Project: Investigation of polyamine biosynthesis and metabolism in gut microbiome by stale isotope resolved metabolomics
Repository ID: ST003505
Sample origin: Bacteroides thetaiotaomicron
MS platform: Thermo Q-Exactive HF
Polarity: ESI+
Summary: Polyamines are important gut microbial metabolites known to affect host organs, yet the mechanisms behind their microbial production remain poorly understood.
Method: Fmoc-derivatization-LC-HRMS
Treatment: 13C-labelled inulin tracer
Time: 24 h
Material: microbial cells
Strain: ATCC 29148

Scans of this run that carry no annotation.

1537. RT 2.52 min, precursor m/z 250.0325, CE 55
56.9656 <16.98>, 61.0115 <14.04>, 75.0270 <20.91>, 76.8777 <9.55>, 78.9977 <18.24>, 84.9603 <9.51>, 91.0549 <19.92>, 92.0724 <9.34>, 97.0081 <100.00>, 106.9924 <26.42>, 111.1272 <10.29>, 120.0240 <13.31>, 122.1498 <10.27>, 125.0027 <38.84>, 133.0080 <77.54>, 134.9816 <11.22>, 138.0344 <42.87>, 148.0546 <17.15>, 150.9763 <15.69>, 151.0182 <74.85>, 156.0237 <12.01>, 157.9041 <20.00>, 161.0027 <89.79>, 166.9715 <14.53>, 173.0391 <12.55>, 174.0344 <42.65>, 178.9715 <96.14>, 179.0131 <67.09>, 184.0196 <15.41>, 192.0448 <24.49>, 206.9823 <15.53>, 209.0061 <42.38>, 222.9611 <19.92>, 227.0163 <23.12>, 250.0331 <11.51>

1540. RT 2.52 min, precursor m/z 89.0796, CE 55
60.9585 <7.96>, 61.0115 <7.27>, 67.9525 <15.38>, 68.9529 <100.00>, 70.0659 <6.73>, 71.9299 <3.90>, 72.0451 <11.13>, 72.9379 <10.02>, 87.0047 <11.84>, 89.0797 <74.35>

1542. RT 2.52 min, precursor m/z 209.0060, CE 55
61.0115 <23.58>, 75.0270 <100.00>, 76.0304 <2.21>, 78.9977 <6.40>, 97.0081 <42.87>, 106.9924 <5.98>, 120.0238 <5.04>, 125.0028 <11.82>, 133.0078 <29.32>, 151.0183 <35.57>, 152.0622 <3.07>, 152.9654 <6.36>, 153.0701 <5.77>, 156.0237 <4.03>, 156.9745 <3.15>, 158.9903 <3.03>, 161.0027 <22.47>, 170.9755 <4.00>, 174.0345 <2.68>, 174.9851 <31.84>, 175.9847 <4.57>, 179.0133 <21.34>, 181.0113 <3.20>, 181.0650 <15.87>, 184.0188 <4.67>, 184.9695 <14.47>, 198.0012 <2.70>, 203.9389 <2.20>, 209.0062 <5.89>

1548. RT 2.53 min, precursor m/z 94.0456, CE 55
56.9656 <46.11>, 67.0551 <100.00>, 78.0222 <21.55>, 90.0884 <22.20>, 91.0017 <47.14>, 91.0549 <77.17>

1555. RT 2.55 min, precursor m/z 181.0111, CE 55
61.0115 <3.24>, 70.0659 <2.39>, 75.0270 <10.37>, 78.9978 <5.76>, 97.0081 <25.85>, 120.0240 <2.23>, 125.0712 <2.74>, 133.0080 <3.97>, 151.0185 <4.70>, 152.0622 <48.46>, 153.0701 <100.00>, 154.0735 <5.92>, 169.0650 <4.56>, 174.9852 <13.54>, 179.0812 <3.54>, 181.0111 <7.11>

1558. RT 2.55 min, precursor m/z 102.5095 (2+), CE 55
60.9873 <8.29>, 78.9977 <30.25>, 97.0081 <100.00>, 120.0239 <19.03>

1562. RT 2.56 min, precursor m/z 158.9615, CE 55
55.9353 <4.27>, 60.9874 <2.51>, 72.9378 <2.37>, 78.9977 <36.96>, 97.0082 <100.00>, 106.9924 <34.77>, 120.0239 <7.64>, 125.0028 <52.44>, 128.9510 <3.07>, 130.0082 <3.99>, 148.0188 <4.22>

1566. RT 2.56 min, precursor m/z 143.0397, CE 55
56.9656 <7.07>, 65.9400 <8.76>, 78.9978 <29.76>, 84.9605 <11.33>, 97.0082 <62.21>, 102.0136 <8.29>, 120.0239 <100.00>, 138.0343 <16.59>

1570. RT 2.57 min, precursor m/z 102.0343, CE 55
60.9873 <9.67>, 78.9977 <30.22>, 97.0081 <100.00>

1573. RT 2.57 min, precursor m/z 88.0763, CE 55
65.8840 <0.66>, 67.9526 <0.75>, 88.0763 <100.00>

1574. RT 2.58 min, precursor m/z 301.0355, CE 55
60.9582 <11.60>, 70.9836 <10.95>, 75.0270 <12.85>, 84.1144 <10.38>, 89.0605 <11.47>, 97.0081 <16.14>, 133.0077 <16.35>, 151.0183 <37.92>, 162.9972 <9.74>, 166.1195 <9.97>, 176.0138 <52.83>, 187.0183 <15.71>, 194.0240 <19.10>, 199.0295 <12.10>, 230.0242 <100.00>, 244.9484 <35.21>, 253.0413 <14.51>, 272.9438 <19.80>

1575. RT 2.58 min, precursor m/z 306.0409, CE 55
61.0114 <23.35>, 73.9869 <5.58>, 75.0271 <4.08>, 76.9143 <4.64>, 84.9603 <4.31>, 97.0082 <45.53>, 120.0240 <7.96>, 133.0078 <77.88>, 151.0184 <97.46>, 156.0236 <11.97>, 174.0341 <6.15>, 181.0112 <47.24>, 187.0184 <100.00>, 199.0219 <5.20>, 202.1664 <5.40>, 205.0288 <61.13>, 205.8972 <3.99>, 210.0343 <18.71>, 234.9706 <9.89>, 235.0217 <19.27>, 253.0323 <12.92>, 268.0543 <4.94>, 283.0873 <8.50>, 285.1684 <4.50>

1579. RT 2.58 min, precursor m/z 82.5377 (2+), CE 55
55.0551 <10.07>, 56.0503 <5.33>, 56.9656 <34.06>, 58.5054 <2.61>, 58.9987 <2.21>, 59.5220 <4.35>, 62.0247 <6.30>, 67.5106 <7.00>, 68.5271 <2.39>, 71.0298 <100.00>, 71.5303 <6.29>, 72.0286 <10.72>, 76.5159 <2.19>, 77.0090 <3.02>, 78.0376 <2.08>, 79.0188 <2.11>, 80.0351 <31.18>, 80.5354 <2.90>, 82.5377 <23.99>, 91.5429 <2.32>, 94.0454 <2.01>, 100.0249 <27.61>, 101.0256 <3.76>, 102.0225 <2.67>, 118.0352 <5.93>, 123.0407 <3.12>, 148.9687 <2.10>

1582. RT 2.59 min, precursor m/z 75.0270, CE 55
52.0318 <1.50>, 53.0030 <2.78>, 53.4378 <1.18>, 54.4771 <1.49>, 56.0503 <3.62>, 56.4482 <1.33>, 56.5963 <1.18>, 56.9656 <3.94>, 57.0343 <3.43>, 57.4572 <1.08>, 58.0296 <4.64>, 58.4668 <1.08>, 58.5990 <1.20>, 58.6113 <1.35>, 58.9958 <12.45>, 60.0036 <11.87>, 63.5248 <1.40>, 68.3798 <1.36>, 72.0286 <2.08>, 75.0270 <100.00>

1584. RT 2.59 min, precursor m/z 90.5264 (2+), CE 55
55.0326 <2.85>, 56.9656 <49.68>, 58.5054 <3.98>, 59.8222 <2.99>, 60.7204 <3.81>, 60.7527 <2.94>, 65.0393 <9.48>, 67.5107 <11.32>, 68.3139 <3.62>, 68.3479 <4.44>, 68.9528 <100.00>, 70.9977 <3.04>, 71.9301 <8.01>, 72.0815 <4.76>, 72.9380 <15.92>, 76.5159 <5.94>, 79.0185 <6.85>, 80.6875 <3.98>, 85.5210 <3.02>, 87.0047 <19.75>, 88.0048 <5.82>, 88.0239 <3.95>, 96.5312 <3.91>, 101.6190 <3.69>, 106.9272 <2.93>, 107.9510 <4.38>, 108.9584 <6.04>, 113.9641 <49.56>, 115.9644 <7.43>, 116.9722 <5.65>, 130.8998 <3.35>, 131.9745 <16.49>, 154.9903 <6.71>

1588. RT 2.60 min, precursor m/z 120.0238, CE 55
78.9976 <38.09>, 91.0547 <32.67>, 97.0081 <100.00>, 103.0547 <53.12>, 120.0238 <60.45>

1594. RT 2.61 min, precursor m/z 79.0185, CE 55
52.6365 <2.11>, 53.0031 <2.05>, 56.9656 <100.00>, 58.5054 <4.29>, 60.9873 <13.22>, 67.5106 <19.47>, 76.5159 <16.75>, 79.0185 <5.91>

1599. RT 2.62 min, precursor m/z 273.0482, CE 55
55.0550 <27.08>, 56.9657 <45.17>, 70.9017 <30.49>, 71.0278 <31.98>, 84.9605 <75.34>, 87.9692 <28.32>, 97.0081 <58.40>, 99.8552 <27.78>, 120.0239 <66.41>, 120.9814 <36.21>, 130.0652 <38.53>, 133.0080 <33.37>, 136.0620 <47.92>, 140.0683 <29.54>, 140.8282 <27.51>, 141.9452 <29.52>, 147.0347 <46.24>, 151.0187 <50.98>, 155.9003 <34.47>, 157.9040 <65.23>, 171.1985 <26.05>, 174.0710 <35.86>, 174.9847 <31.93>, 176.0137 <54.88>, 176.0868 <57.52>, 180.1628 <26.34>, 188.0868 <30.83>, 189.0449 <26.15>, 203.0975 <75.83>, 206.8685 <86.38>, 229.0770 <59.91>, 231.0932 <54.35>, 244.9489 <100.00>, 249.1027 <92.92>

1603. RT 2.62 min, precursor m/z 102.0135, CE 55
60.9873 <10.75>, 78.9977 <30.25>, 97.0081 <100.00>, 102.0135 <2.48>

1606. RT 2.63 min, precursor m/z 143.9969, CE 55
61.0264 <18.90>, 62.9299 <41.72>, 66.0153 <19.71>, 78.9978 <29.10>, 81.0290 <21.26>, 84.9603 <69.68>, 97.0084 <100.00>, 120.0239 <66.99>, 121.9665 <64.65>, 124.0170 <20.89>, 138.0345 <29.17>

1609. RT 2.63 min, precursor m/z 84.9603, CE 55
56.0503 <2.86>, 56.9656 <94.68>, 69.0343 <2.28>, 71.9526 <22.25>, 84.9604 <100.00>

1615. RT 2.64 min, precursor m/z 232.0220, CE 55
55.0188 <2.40>, 60.9873 <2.74>, 61.0115 <21.47>, 75.0270 <2.58>, 78.9977 <20.03>, 97.0081 <100.00>, 106.9924 <21.33>, 120.0239 <8.91>, 120.0810 <2.52>, 125.0028 <29.76>, 130.0080 <3.19>, 133.0078 <77.69>, 148.0189 <2.30>, 151.0184 <83.94>, 152.9650 <2.05>, 156.0238 <9.16>, 161.0027 <64.45>, 174.0343 <5.29>, 179.0133 <53.27>, 184.0189 <10.80>, 202.0287 <2.02>, 204.0964 <4.48>, 208.9548 <6.51>, 209.0061 <11.11>, 226.9653 <2.15>, 227.0161 <6.05>

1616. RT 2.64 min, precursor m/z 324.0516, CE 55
75.0271 <13.60>, 86.0968 <11.20>, 97.0081 <12.15>, 112.0485 <9.81>, 144.9449 <9.12>, 174.0345 <16.58>, 178.0782 <35.77>, 179.0856 <100.00>, 181.0115 <11.54>, 187.0187 <26.27>, 204.9870 <25.24>, 205.0290 <16.66>, 222.0379 <14.38>, 248.9769 <20.25>, 304.8903 <8.74>

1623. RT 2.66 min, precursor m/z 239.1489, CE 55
56.9657 <73.00>, 67.0550 <35.28>, 84.9603 <100.00>, 89.0602 <48.34>, 97.0081 <59.67>, 100.8649 <30.22>, 120.0810 <63.72>, 138.0347 <37.62>, 152.0623 <39.94>, 165.0698 <37.84>, 167.0863 <68.70>, 174.9854 <54.10>, 177.0700 <34.52>, 183.0224 <29.15>, 195.0806 <45.70>, 208.8695 <30.22>, 222.0400 <29.20>

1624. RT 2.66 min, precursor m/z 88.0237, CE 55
70.0659 <66.27>, 88.0222 <100.00>

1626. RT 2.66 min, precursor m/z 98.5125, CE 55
56.9431 <7.79>, 56.9656 <100.00>, 57.9357 <2.26>, 67.9526 <4.17>, 68.9528 <96.39>, 69.0344 <2.19>, 70.0659 <6.98>, 71.0499 <9.24>, 72.9379 <11.21>, 74.0660 <2.10>, 79.0549 <3.11>, 81.0706 <7.51>, 87.0047 <6.16>, 88.0049 <4.57>, 90.9484 <5.51>, 96.0100 <2.50>

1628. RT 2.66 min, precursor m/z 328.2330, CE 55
54.0643 <52.15>, 70.9128 <62.45>, 74.0769 <46.00>, 85.8804 <49.10>, 86.0969 <60.06>, 89.0604 <100.00>, 94.9473 <47.71>, 116.0710 <72.12>, 129.0180 <52.73>, 282.8131 <51.86>, 301.0861 <63.62>, 304.8772 <61.52>

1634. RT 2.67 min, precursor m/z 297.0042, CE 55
63.0227 <4.47>, 71.0712 <4.30>, 84.9604 <10.82>, 97.0081 <9.08>, 150.9765 <4.35>, 151.0005 <5.05>, 151.0183 <3.80>, 160.0552 <13.57>, 160.9973 <18.84>, 166.9716 <7.80>, 176.9918 <8.51>, 181.0111 <36.38>, 192.9869 <5.26>, 194.9667 <14.48>, 199.0219 <8.97>, 204.9871 <100.00>, 205.0115 <4.19>, 207.9813 <7.01>, 212.9787 <4.60>, 229.1132 <11.03>, 248.9773 <52.83>, 252.9913 <5.64>, 257.1082 <5.70>, 267.0002 <7.07>, 275.1187 <4.84>, 283.0305 <6.26>

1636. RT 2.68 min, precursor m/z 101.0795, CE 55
58.0296 <14.25>, 60.9873 <9.14>, 69.0343 <6.82>, 78.9977 <29.25>, 97.0081 <100.00>, 98.0605 <2.25>, 101.0795 <23.17>

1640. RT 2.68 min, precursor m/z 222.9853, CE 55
58.0659 <2.86>, 79.0549 <3.30>, 91.0547 <5.96>, 91.0576 <2.51>, 93.0704 <3.88>, 97.0082 <13.59>, 106.9923 <3.25>, 119.0494 <3.60>, 125.0029 <3.13>, 128.9350 <3.92>, 134.9816 <8.04>, 135.0443 <3.94>, 138.0342 <15.08>, 139.0182 <2.63>, 149.0235 <2.93>, 150.9765 <14.82>, 151.0005 <3.56>, 154.9079 <2.64>, 156.9870 <4.88>, 166.9714 <25.02>, 173.0396 <3.08>, 174.0344 <9.00>, 176.9800 <4.48>, 178.9714 <100.00>, 180.9745 <9.00>, 181.0111 <2.81>, 184.9822 <3.73>, 192.0447 <6.21>, 194.9662 <8.93>, 195.0001 <3.21>, 196.9818 <5.34>, 198.9856 <3.54>, 199.9538 <2.80>, 204.9752 <2.58>, 206.9019 <2.71>, 209.0122 <4.91>
